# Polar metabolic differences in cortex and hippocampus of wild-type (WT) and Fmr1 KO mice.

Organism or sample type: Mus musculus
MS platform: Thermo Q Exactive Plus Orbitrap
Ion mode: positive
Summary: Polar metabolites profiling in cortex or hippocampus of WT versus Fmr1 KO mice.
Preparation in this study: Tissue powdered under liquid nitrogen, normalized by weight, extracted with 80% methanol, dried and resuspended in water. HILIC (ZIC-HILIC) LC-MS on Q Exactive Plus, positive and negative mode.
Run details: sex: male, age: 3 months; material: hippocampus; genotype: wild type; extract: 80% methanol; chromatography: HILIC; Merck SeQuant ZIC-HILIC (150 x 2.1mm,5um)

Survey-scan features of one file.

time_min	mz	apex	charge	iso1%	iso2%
15.41	124.112	3.7e4	-	-	-
15.44	212.091	1.1e5	-	-	-
15.44	182.009	3.5e4	-	-	-
15.46	536.165	3.6e4	-	-	-
15.49	133.086	4.3e4	-	-	-
15.51	137.025	3.9e4	-	-	-
15.51	186.185	3.2e4	-	-	-
15.54	115.964	4.5e4	-	-	-
15.54	116.127	4.0e4	-	-	-
15.56	166.123	3.5e4	-	-	-
15.59	115.054	4.3e4	-	-	-
15.59	92.058	4.3e4	-	-	-
15.59	420.331	3.6e4	-	-	-
15.59	181.031	3.3e4	-	-	-
15.61	884.470	6.5e4	-	-	-
15.63	157.134	4.2e4	-	-	-
15.63	125.020	3.9e4	-	-	-
15.66	118.090	4.4e4	-	-	-
15.66	122.071	4.4e4	-	-	-
15.66	136.076	3.7e4	-	-	-
15.68	933.829	2.2e5	-	-	-
15.71	169.086	3.4e4	-	-	-
15.73	933.439	7.1e4	-	-	-
15.73	272.185	3.7e4	-	-	-
15.76	693.718	5.8e4	-	-	-
15.76	186.185	4.0e4	-	-	-
15.78	840.599	8.3e4	-	-	-
15.78	183.101	3.8e4	-	-	-
15.80	933.996	1.6e5	-	-	-
15.80	884.524	7.2e4	-	-	-
15.80	212.105	4.9e4	-	-	-
15.80	193.095	4.5e4	-	-	-
15.83	99.056	3.7e4	-	-	-
15.83	325.143	3.4e4	-	-	-
15.85	155.990	4.2e4	-	-	-
15.85	242.175	4.0e4	-	-	-
15.85	154.123	3.7e4	-	-	-
15.85	180.102	3.4e4	-	-	-
15.85	124.112	3.3e4	-	-	-
15.88	988.818	1.1e5	-	-	-
15.88	988.350	9.6e4	-	-	-
15.88	118.091	4.7e4	-	-	-
15.88	203.052	4.5e4	-	-	-
15.88	74.099	4.1e4	-	-	-
15.88	153.091	3.9e4	-	-	-
15.90	215.154	5.4e5	1	15	-
15.90	279.093	3.2e5	-	-	-
15.90	988.465	1.7e5	-	-	-
15.90	129.048	1.0e5	-	-	-
15.90	884.420	5.7e4	-	-	-
15.90	112.051	5.5e4	-	-	-
15.90	365.206	3.9e4	-	-	-
15.93	884.682	1.0e5	-	-	-
15.93	119.040	4.6e4	-	-	-
15.93	115.054	3.9e4	-	-	-
15.95	884.576	1.0e5	-	-	-
15.95	884.786	6.2e4	-	-	-
15.98	169.134	4.1e4	-	-	-
15.98	154.086	4.0e4	-	-	-
15.98	158.117	3.6e4	-	-	-
16.00	154.948	4.4e4	-	-	-
16.02	884.895	7.6e4	-	-	-
16.05	933.552	5.5e4	-	-	-
16.05	142.159	3.4e4	-	-	-
16.05	172.146	3.2e4	-	-	-
16.07	243.185	7.2e4	-	-	-
16.07	109.076	4.4e4	-	-	-
16.07	169.086	4.2e4	-	-	-
16.07	271.226	3.9e4	-	-	-
16.12	536.165	4.2e4	-	-	-
16.12	272.185	3.6e4	-	-	-
16.15	288.955	4.0e4	-	-	-
16.17	212.087	6.0e4	-	-	-
16.17	118.090	5.1e4	-	-	-
16.17	74.099	4.5e4	-	-	-
16.17	168.138	3.2e4	-	-	-
16.19	330.073	3.9e4	-	-	-
16.19	154.123	3.8e4	-	-	-
16.22	98.060	3.7e4	-	-	-
16.27	884.893	7.8e4	-	-	-
16.27	933.499	6.2e4	-	-	-
16.29	223.096	3.1e4	-	-	-
16.34	203.052	4.8e4	-	-	-
16.37	120.081	2.7e4	-	-	-
